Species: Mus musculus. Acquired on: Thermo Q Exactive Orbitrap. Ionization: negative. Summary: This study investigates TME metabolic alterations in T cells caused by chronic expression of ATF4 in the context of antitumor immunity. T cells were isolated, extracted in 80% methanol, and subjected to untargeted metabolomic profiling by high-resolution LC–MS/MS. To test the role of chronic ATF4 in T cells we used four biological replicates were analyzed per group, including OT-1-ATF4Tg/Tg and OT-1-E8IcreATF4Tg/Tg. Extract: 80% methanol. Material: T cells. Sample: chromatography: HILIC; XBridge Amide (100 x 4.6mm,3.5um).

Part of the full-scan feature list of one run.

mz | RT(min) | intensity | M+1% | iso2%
92.9280 | 8.95 | 7.9e4 | - | -
169.0619 | 8.95 | 5.7e4 | - | -
275.0538 | 8.95 | 5.5e4 | - | -
184.0727 | 8.95 | 5.0e4 | - | -
208.0734 | 8.95 | 4.9e4 | - | -
189.0671 | 8.95 | 3.6e4 | - | -
85.0661 | 8.95 | 3.3e4 | - | -
131.0309 | 8.95 | 3.1e4 | - | -
116.9286 | 8.95 | 2.9e4 | - | -
179.0561 | 8.98 | 3.8e5 | - | -
125.0357 | 8.98 | 3.5e5 | - | -
159.0662 | 8.98 | 1.9e5 | - | -
129.0516 | 8.98 | 6.8e4 | - | -
115.9417 | 8.98 | 5.0e4 | - | -
205.0722 | 8.98 | 4.7e4 | - | -
190.0507 | 8.98 | 3.9e4 | - | -
303.0835 | 8.98 | 3.8e4 | - | -
187.0420 | 9.01 | 3.4e4 | - | -
130.0760 | 9.03 | 6.4e4 | - | -
136.0482 | 9.03 | 2.6e4 | - | -
89.0469 | 9.06 | 2.9e5 | - | -
130.1267 | 9.06 | 2.0e5 | - | -
175.0612 | 9.06 | 4.3e4 | - | -
129.0951 | 9.06 | 3.9e4 | - | -
173.0567 | 9.06 | 3.7e4 | - | -
137.9964 | 9.06 | 3.1e4 | - | -
232.0826 | 9.06 | 2.7e4 | - | -
101.0243 | 9.09 | 3.2e5 | - | -
129.0194 | 9.09 | 2.7e5 | - | -
146.9831 | 9.09 | 7.4e4 | - | -
144.0414 | 9.09 | 4.6e4 | - | -
141.0670 | 9.09 | 4.1e4 | - | -
82.0301 | 9.09 | 3.5e4 | - | -
141.0621 | 9.09 | 3.4e4 | - | -
132.9000 | 9.09 | 3.1e4 | - | -
156.0052 | 9.09 | 3.0e4 | - | -
131.1116 | 9.09 | 2.9e4 | - | -
123.0200 | 9.09 | 2.9e4 | - | -
238.9938 | 9.12 | 1.5e5 | - | -
142.9751 | 9.12 | 9.8e4 | - | -
